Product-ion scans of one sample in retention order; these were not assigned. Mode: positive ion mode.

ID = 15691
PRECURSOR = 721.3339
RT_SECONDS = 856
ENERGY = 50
438.4500[958]
452.0486[956]
510.7498[887]
678.4082[1000]

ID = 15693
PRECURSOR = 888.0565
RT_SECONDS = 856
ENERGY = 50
106.8256[514]
110.0715[1000]
237.8176[491]
262.6656[574]
422.9199[527]

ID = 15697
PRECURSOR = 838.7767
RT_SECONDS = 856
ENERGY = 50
110.0714[1000]
161.8523[689]
191.9055[721]
215.1846[730]
259.3256[757]
737.3482[958]
739.1147[810]

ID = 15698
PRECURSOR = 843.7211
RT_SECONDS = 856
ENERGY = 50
455.7151[1000]
519.0405[750]
601.9606[710]

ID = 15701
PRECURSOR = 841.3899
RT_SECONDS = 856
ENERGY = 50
538.2214[237]
553.3118[512]
554.3024[216]
637.3243[224]
646.3578[211]
654.3586[1000]
655.3640[209]
656.3667[288]
726.4060[209]
732.3979[240]
749.4438[220]
751.4363[229]
767.4464[743]
768.4487[391]
772.1289[220]
772.4318[267]
772.9338[261]
820.4918[378]

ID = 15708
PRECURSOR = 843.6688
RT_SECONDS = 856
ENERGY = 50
791.3817[1000]
810.8182[776]

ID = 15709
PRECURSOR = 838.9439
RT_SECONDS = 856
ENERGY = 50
107.1183[357]
110.0715[1000]
120.0815[404]
327.2689[308]
448.2745[369]

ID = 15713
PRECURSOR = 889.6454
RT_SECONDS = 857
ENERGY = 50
110.0713[1000]
120.0809[190]
129.1025[233]
572.0664[104]

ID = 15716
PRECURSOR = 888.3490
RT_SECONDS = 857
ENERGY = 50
95.1981[387]
110.0714[1000]
120.0808[631]
126.1844[371]
183.2656[422]
328.4892[403]

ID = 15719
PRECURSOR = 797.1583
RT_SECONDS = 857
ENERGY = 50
490.2858[320]
625.3406[365]
654.3597[609]
749.4250[381]
767.4500[1000]
768.4366[609]
772.4206[441]
785.9337[495]

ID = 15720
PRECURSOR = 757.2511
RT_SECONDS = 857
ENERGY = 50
654.3604[1000]

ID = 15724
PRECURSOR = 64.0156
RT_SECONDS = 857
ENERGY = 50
40.4410[1000]
55.5924[796]
59.2314[922]
60.4043[840]

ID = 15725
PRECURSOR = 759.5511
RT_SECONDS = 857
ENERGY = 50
758.7088[1000]
984.5161[817]
1136.1538[828]
2522.7793[753]

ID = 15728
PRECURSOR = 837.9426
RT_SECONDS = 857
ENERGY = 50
110.0714[1000]
114.1108[642]
198.9883[575]
210.0534[583]
684.4179[631]
792.2795[651]

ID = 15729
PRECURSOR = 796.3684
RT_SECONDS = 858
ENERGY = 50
989.6889[797]
994.2868[814]
1130.8890[974]
3893.8711[1000]
4755.2676[979]

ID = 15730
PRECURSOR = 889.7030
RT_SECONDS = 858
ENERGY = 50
890.5265[1000]
1175.9851[958]
2776.6748[877]
3352.6433[912]

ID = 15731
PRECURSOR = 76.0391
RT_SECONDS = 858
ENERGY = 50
46.4420[961]
56.5010[1000]
70.5994[972]

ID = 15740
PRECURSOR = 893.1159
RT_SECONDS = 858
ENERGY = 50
534.4459[1000]

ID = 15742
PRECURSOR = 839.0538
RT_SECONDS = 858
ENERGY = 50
120.4646[572]
224.1099[529]
228.4233[1000]
473.2018[650]
796.7010[638]

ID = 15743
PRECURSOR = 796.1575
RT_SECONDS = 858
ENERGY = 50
405.2867[681]
412.6630[730]
415.1534[858]
427.5397[827]
487.1317[761]
532.1287[684]
549.6536[697]
564.2883[1000]
565.5150[894]
569.5704[889]
645.2622[776]
701.3289[792]

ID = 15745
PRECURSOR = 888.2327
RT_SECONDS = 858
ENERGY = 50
101.1725[662]
106.7551[561]
110.0712[813]
165.9058[699]
202.6946[610]
228.4278[1000]
336.6136[783]
495.6931[733]
507.6481[603]

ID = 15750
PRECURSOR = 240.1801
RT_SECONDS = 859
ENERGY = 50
50.5605[1000]
54.8813[860]
59.6961[880]
61.5059[906]
136.4022[858]
148.8275[945]

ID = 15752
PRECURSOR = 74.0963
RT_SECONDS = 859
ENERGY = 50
46.0651[111]
74.0964[1000]

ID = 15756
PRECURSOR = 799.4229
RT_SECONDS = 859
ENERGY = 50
592.0113[1000]

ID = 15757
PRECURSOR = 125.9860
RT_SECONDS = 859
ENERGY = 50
45.3087[475]
54.9912[444]
108.0448[1000]
123.3244[529]
123.4733[527]

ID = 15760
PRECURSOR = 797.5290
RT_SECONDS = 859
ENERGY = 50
556.3110[570]
654.3661[1000]
767.4352[784]

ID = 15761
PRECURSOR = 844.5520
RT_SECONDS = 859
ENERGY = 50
842.6835[1000]

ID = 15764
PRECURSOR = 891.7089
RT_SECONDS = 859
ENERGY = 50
1288.5554[763]
1601.8306[862]
3747.0374[1000]

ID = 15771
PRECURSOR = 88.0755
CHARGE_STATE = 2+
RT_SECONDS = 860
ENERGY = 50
43.0178[170]
48.8164[89]
70.0652[539]
71.0494[99]
76.6633[103]
85.6388[94]
88.0757[1000]
117.1809[105]
174.4762[90]

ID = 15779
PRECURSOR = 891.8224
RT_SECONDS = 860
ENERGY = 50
408.9699[845]
412.2299[982]
455.5969[872]
469.1288[844]
484.5010[883]
523.5693[822]
548.5162[778]
553.3060[981]
586.1143[764]
611.6761[991]
641.9346[823]
647.2327[945]
738.8253[907]
762.8699[789]
788.1650[1000]
797.3860[858]

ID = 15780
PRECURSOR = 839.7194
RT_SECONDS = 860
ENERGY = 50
110.0716[1000]
120.0802[483]
181.9381[342]
271.0182[461]

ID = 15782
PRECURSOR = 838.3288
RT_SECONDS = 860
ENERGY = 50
94.2186[991]
162.0475[851]
168.4271[1000]
267.3836[868]
290.6470[995]

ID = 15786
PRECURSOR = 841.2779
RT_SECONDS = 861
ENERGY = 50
441.1960[215]
445.2100[319]
467.1886[285]
553.3055[433]
586.3378[220]
592.3269[211]
654.3558[1000]
655.3595[278]
693.3922[385]
708.3593[236]
749.4471[370]
767.4373[998]
768.4487[591]
772.4282[456]
772.9334[270]
775.4129[324]
820.4789[359]
835.9401[231]

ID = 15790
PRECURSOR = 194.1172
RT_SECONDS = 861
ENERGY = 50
48.9737[119]
58.0653[175]
107.0492[243]
135.0441[1000]
194.1180[459]

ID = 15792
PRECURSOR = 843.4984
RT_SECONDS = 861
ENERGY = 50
535.8297[845]
654.3633[1000]

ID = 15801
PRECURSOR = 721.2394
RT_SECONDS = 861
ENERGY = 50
610.5991[1000]

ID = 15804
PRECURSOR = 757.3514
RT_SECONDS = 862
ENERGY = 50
484.9096[699]
654.3652[1000]
713.3915[691]

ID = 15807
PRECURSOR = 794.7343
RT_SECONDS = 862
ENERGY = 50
110.0723[1000]
149.0153[748]
276.1648[729]
586.9030[890]
590.4981[734]

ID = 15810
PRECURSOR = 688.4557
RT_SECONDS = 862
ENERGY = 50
84.0808[716]
86.0966[755]
110.0715[1000]
120.0809[434]
295.3541[276]

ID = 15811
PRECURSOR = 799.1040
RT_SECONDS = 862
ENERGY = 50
549.0708[1000]
693.8821[924]

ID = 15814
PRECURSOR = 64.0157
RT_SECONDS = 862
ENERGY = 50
40.1413[830]
44.6785[952]
47.4894[910]
55.4622[1000]

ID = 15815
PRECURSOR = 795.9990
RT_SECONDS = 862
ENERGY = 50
84.0808[1000]
86.0964[646]
110.0714[640]
211.9000[350]
227.2637[323]
286.8495[353]
633.7675[391]

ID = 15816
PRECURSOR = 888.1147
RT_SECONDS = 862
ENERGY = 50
110.0714[1000]
228.4335[489]
584.8423[515]
589.8813[575]

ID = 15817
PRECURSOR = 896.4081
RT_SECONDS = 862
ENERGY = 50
401.2839[709]
462.4435[716]
484.0535[670]
486.9139[737]
497.5423[725]
498.4813[743]
499.3169[712]
511.7521[637]
518.9698[791]
521.2847[691]
589.1235[747]
608.4457[743]
616.1035[668]
616.2991[747]
674.4374[724]
683.9069[757]
834.0946[757]
866.5108[1000]

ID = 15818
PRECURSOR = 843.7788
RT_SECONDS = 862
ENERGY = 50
759.8918[1000]
840.5707[978]

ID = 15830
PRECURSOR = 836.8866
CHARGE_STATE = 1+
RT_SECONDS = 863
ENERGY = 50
94.0543[471]
94.0679[431]
110.0715[1000]
350.9135[461]
431.6526[474]
478.2791[476]
587.4252[467]

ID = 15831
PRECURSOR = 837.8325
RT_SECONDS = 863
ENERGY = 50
110.0717[1000]
350.6653[793]
419.2569[718]
710.1425[963]

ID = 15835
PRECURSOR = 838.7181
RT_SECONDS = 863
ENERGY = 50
90.0324[346]
94.7901[410]
94.8137[498]
110.0713[1000]
567.1975[463]

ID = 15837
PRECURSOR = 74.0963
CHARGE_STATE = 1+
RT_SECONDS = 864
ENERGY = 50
46.0651[101]
74.0964[1000]

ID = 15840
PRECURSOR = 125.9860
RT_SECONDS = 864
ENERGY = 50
55.0191[507]
77.0958[510]
84.9598[917]
108.0444[1000]

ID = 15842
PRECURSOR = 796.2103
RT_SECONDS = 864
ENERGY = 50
908.0343[722]
1395.1371[1000]
2425.3120[815]

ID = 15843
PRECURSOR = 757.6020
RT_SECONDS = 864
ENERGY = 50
441.0010[528]
654.3577[1000]
755.0748[671]

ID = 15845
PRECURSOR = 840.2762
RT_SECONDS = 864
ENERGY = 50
464.2032[993]
732.0968[780]
806.4009[1000]

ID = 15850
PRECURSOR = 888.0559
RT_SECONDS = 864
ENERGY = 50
417.7965[836]
425.2444[900]
458.9167[880]
472.5485[944]
485.0438[916]
503.2054[910]
524.9453[854]
564.4063[933]
603.6593[889]
607.0974[889]
614.8223[827]
727.1901[882]
744.3071[901]
753.7795[897]
758.3972[840]
809.2036[1000]
855.1587[846]
864.1683[891]

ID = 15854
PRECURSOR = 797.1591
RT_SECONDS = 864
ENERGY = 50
466.2758[331]
538.2289[401]
553.3063[292]
603.8793[245]
654.3584[623]
669.3751[310]
750.4196[378]
766.3846[325]
767.4470[1000]
768.4317[333]
772.9332[528]
781.4033[349]

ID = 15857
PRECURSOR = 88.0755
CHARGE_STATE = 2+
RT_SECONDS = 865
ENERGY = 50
43.0179[222]
46.5543[90]
62.1773[80]
65.1344[93]
65.5177[80]
70.0650[510]
74.2742[103]
75.7730[91]
88.0757[1000]
94.6232[78]
101.6934[73]
106.4851[77]

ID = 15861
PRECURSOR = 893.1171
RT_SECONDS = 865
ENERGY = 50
445.2295[740]
452.7184[697]
720.4137[848]
767.4368[1000]

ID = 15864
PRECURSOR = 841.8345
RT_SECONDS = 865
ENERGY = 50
400.1574[359]
417.2068[271]
467.1887[481]
541.2848[268]
553.3104[437]
581.3262[258]
654.3602[1000]
655.3662[275]
708.3572[338]
729.3970[280]
749.4371[345]
767.4465[892]
768.4500[352]
772.4197[477]
772.9287[462]
799.4139[372]
813.4285[294]
820.4910[377]

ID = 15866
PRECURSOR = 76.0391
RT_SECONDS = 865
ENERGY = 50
74.1368[923]
76.0392[1000]

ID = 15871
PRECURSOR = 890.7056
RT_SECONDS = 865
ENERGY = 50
466.2764[221]
467.1877[290]
524.2401[220]
553.3066[395]
554.2974[252]
637.3362[231]
654.3561[1000]
708.3679[262]
767.4390[895]
768.4486[443]
772.4265[389]
791.4181[346]
813.4205[259]
820.4805[230]
831.1320[220]
831.4550[236]
866.5073[350]
887.7961[227]

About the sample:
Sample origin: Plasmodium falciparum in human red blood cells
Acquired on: Thermo Orbitrap Exploris 240
Health: infected
Material: red blood cells
Time: 12 h
Dose: 41 µM
Strain: PfD7-GFP
This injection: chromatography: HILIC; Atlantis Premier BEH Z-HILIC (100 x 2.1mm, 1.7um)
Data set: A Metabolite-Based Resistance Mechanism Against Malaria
